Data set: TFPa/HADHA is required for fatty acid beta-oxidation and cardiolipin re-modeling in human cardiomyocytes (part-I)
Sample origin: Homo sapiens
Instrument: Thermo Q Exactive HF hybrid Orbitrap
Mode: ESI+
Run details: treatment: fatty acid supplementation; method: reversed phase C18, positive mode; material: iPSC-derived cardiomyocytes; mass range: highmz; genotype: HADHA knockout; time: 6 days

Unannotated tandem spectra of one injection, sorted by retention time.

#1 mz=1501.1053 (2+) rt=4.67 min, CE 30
Peak m/z, Abund
86.096, 37.5
146.982, 26.1
184.073, 55.2
304.229, 12.7
542.493, 80.7
543.493, 33.5
666.480, 76.6
667.482, 31.7
725.557, 100.0
726.560, 43.4

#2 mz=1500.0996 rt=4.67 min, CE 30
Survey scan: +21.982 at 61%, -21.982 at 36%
Peak m/z, Abund
70.080, 7.7
86.096, 36.3
146.981, 12.9
184.073, 79.9
304.209, 41.4
542.489, 83.7
666.484, 65.6
711.882, 9.5
725.556, 100.0
1195.515, 8.0

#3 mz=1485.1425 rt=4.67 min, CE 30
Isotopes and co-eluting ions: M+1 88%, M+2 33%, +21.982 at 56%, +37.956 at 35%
Peak m/z, Abund
86.096, 10.2
104.107, 3.2
125.000, 5.3
146.982, 3.6
184.073, 100.0
304.209, 3.5
703.577, 7.7
725.547, 2.9
782.568, 8.6
965.622, 1.4

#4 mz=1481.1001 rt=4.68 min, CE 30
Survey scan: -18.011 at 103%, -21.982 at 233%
Peak m/z, Abund
86.096, 11.4
146.982, 45.0
184.074, 100.0
304.218, 43.9
542.490, 75.1
595.466, 13.6
666.480, 71.0
719.459, 12.1
725.555, 86.7
778.526, 43.9

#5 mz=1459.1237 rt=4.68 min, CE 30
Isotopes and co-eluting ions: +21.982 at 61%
Peak m/z, Abund
86.097, 12.5
104.107, 1.9
125.000, 3.1
146.980, 1.7
184.073, 100.0
304.214, 8.6
360.815, 1.6
703.566, 2.9
711.305, 1.9
756.552, 5.8

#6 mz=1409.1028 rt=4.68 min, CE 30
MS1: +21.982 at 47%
Peak m/z, Abund
86.096, 7.0
104.107, 1.1
125.000, 3.2
184.073, 100.0
304.212, 3.3
703.574, 6.6
706.537, 7.5
889.601, 1.2
1409.097, 4.3

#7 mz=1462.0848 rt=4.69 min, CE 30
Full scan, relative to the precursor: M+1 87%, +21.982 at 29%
Peak m/z, Abund
86.096, 12.4
125.000, 5.2
184.073, 100.0
304.216, 2.6
706.539, 6.4
756.551, 7.6
1462.090, 5.0

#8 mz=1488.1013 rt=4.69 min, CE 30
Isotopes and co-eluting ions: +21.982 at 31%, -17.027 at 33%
Peak m/z, Abund
86.096, 9.2
104.107, 1.1
125.000, 4.1
184.073, 100.0
304.193, 2.1
304.230, 1.4
706.538, 14.2
782.568, 15.4
1488.099, 7.7

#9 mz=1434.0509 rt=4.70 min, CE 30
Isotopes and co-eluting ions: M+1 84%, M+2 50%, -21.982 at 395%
Peak m/z, Abund
81.070, 3.5
86.096, 29.8
146.982, 74.5
184.073, 6.5
304.229, 3.7
523.473, 18.5
545.454, 33.8
669.448, 29.5
728.520, 100.0
1434.049, 20.0

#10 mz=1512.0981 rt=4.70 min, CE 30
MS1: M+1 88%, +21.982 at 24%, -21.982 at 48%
Peak m/z, Abund
86.096, 10.8
125.000, 5.3
146.982, 4.0
184.073, 100.0
198.089, 2.4
304.194, 1.8
706.537, 10.2
805.552, 1.2
806.569, 12.0
1512.103, 6.3

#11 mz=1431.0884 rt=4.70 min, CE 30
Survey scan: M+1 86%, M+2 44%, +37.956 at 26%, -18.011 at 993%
Peak m/z, Abund
86.096, 18.5
146.981, 46.9
304.216, 44.5
542.487, 59.6
545.452, 17.8
666.484, 63.1
710.522, 16.1
725.555, 100.0
728.514, 50.7
1431.082, 16.5

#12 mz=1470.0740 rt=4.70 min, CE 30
Peak m/z, Abund
86.096, 11.3
125.000, 4.4
146.982, 1.6
184.073, 100.0
304.189, 1.7
304.229, 2.2
706.539, 10.0
764.552, 3.7
1188.303, 1.2
1470.074, 1.2

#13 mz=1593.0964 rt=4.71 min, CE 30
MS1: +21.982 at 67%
Peak m/z, Abund
86.096, 10.4
146.982, 9.9
184.073, 100.0
302.553, 2.9
304.226, 12.2
409.541, 2.7
440.522, 3.0
706.535, 13.1
711.577, 3.9
867.978, 2.8

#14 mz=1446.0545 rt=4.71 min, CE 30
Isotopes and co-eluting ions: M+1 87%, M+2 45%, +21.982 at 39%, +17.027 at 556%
Peak m/z, Abund
86.096, 5.1
146.982, 3.4
184.073, 100.0
243.771, 3.2
304.201, 16.4
374.697, 3.2
568.508, 3.0
706.539, 31.5
728.525, 6.4

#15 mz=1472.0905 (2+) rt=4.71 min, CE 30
Peak m/z, Abund
86.097, 10.7
124.999, 3.5
184.073, 100.0
185.077, 11.4
304.223, 5.9
706.531, 2.7
707.541, 3.9
766.571, 3.0
1402.899, 2.7
1472.100, 5.1

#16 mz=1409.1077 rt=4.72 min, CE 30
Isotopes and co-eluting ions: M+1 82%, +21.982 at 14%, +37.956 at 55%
Peak m/z, Abund
86.097, 7.3
104.107, 1.5
125.000, 3.7
184.073, 100.0
304.220, 4.1
703.574, 6.9
706.539, 8.7
711.400, 1.5

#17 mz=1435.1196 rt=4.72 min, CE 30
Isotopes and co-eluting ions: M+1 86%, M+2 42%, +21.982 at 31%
Peak m/z, Abund
86.096, 15.1
125.000, 5.9
146.982, 9.6
184.073, 100.0
304.203, 2.4
545.454, 3.3
669.446, 2.4
706.538, 6.7
728.518, 6.9
729.524, 5.3

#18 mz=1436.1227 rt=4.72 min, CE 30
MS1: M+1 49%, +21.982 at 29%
Peak m/z, Abund
86.096, 9.8
125.000, 5.3
146.982, 4.1
184.073, 100.0
185.076, 5.6
304.203, 2.5
706.539, 6.2
707.543, 4.0
729.526, 3.0
730.522, 3.6

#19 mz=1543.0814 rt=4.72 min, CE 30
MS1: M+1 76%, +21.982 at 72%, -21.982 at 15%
Peak m/z, Abund
79.957, 3.1
86.096, 6.2
102.074, 3.0
146.983, 4.4
184.073, 100.0
304.219, 17.1
706.537, 15.0
724.697, 3.0

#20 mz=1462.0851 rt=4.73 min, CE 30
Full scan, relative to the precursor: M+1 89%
Peak m/z, Abund
86.096, 10.0
125.000, 4.1
184.073, 100.0
198.089, 1.1
304.216, 3.3
706.536, 14.8
756.553, 14.2
1462.080, 10.5

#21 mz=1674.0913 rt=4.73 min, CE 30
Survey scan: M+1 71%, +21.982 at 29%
Peak m/z, Abund
71.086, 11.3
81.070, 15.1
83.085, 11.5
91.054, 11.2
95.086, 19.6
109.101, 12.1
304.219, 8.7
577.519, 100.0
651.536, 67.9
652.536, 70.3

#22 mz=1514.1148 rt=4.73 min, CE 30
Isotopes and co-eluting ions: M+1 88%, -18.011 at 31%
Peak m/z, Abund
86.096, 12.0
98.984, 1.4
125.000, 5.6
184.073, 100.0
185.077, 1.5
304.208, 5.7
706.540, 10.5
711.925, 2.1
808.583, 11.9
1514.127, 8.7

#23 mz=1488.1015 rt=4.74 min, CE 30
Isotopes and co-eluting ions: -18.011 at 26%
Peak m/z, Abund
86.097, 11.3
125.000, 1.5
184.073, 100.0
304.225, 6.3
403.965, 1.3
706.542, 11.4
713.511, 1.6
713.633, 1.4
782.572, 12.1
1488.101, 9.0

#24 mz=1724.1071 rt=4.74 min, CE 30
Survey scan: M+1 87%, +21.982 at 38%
Peak m/z, Abund
81.070, 30.3
83.086, 15.9
91.055, 18.2
93.070, 20.2
95.085, 29.3
339.289, 24.1
577.518, 82.2
627.536, 58.2
651.536, 100.0
652.538, 77.8

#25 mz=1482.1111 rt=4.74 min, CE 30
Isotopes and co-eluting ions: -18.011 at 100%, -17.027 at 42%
Peak m/z, Abund
86.096, 16.7
125.000, 3.7
184.073, 100.0
304.216, 10.0
706.541, 14.5
710.526, 3.3
776.574, 10.3
941.414, 2.8
1068.272, 2.5
1322.390, 2.4

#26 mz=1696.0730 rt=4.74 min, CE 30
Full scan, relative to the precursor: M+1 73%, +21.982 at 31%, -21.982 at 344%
Peak m/z, Abund
83.085, 3.1
120.966, 3.6
207.998, 18.8
265.008, 3.3
282.983, 3.2
283.019, 100.0
304.219, 8.9
577.522, 13.1
858.520, 7.7
859.530, 58.1

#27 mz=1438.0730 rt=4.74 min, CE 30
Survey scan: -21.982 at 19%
Peak m/z, Abund
86.096, 11.1
125.000, 5.0
184.073, 100.0
185.077, 1.1
198.089, 1.5
304.212, 5.4
706.538, 6.7
713.463, 1.6
732.558, 7.7

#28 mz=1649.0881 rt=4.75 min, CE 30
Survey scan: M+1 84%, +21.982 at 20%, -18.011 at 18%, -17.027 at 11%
Peak m/z, Abund
81.070, 8.9
82.993, 5.6
107.085, 7.1
126.038, 6.0
181.608, 6.2
184.073, 7.7
275.380, 7.0
304.222, 23.2
349.138, 6.2
627.536, 100.0

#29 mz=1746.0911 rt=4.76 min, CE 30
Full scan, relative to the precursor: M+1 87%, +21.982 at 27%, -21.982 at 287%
Peak m/z, Abund
86.097, 3.9
207.998, 6.2
283.019, 100.0
304.212, 18.5
337.466, 3.1
436.860, 3.6
649.517, 14.8
859.531, 42.2
909.549, 47.1
921.977, 3.5

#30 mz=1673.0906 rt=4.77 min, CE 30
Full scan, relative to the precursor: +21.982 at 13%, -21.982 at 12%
Peak m/z, Abund
71.086, 11.1
81.070, 14.5
85.101, 11.6
95.085, 14.9
97.101, 10.5
109.101, 11.2
304.210, 14.8
577.520, 58.0
651.534, 100.0
652.538, 88.3
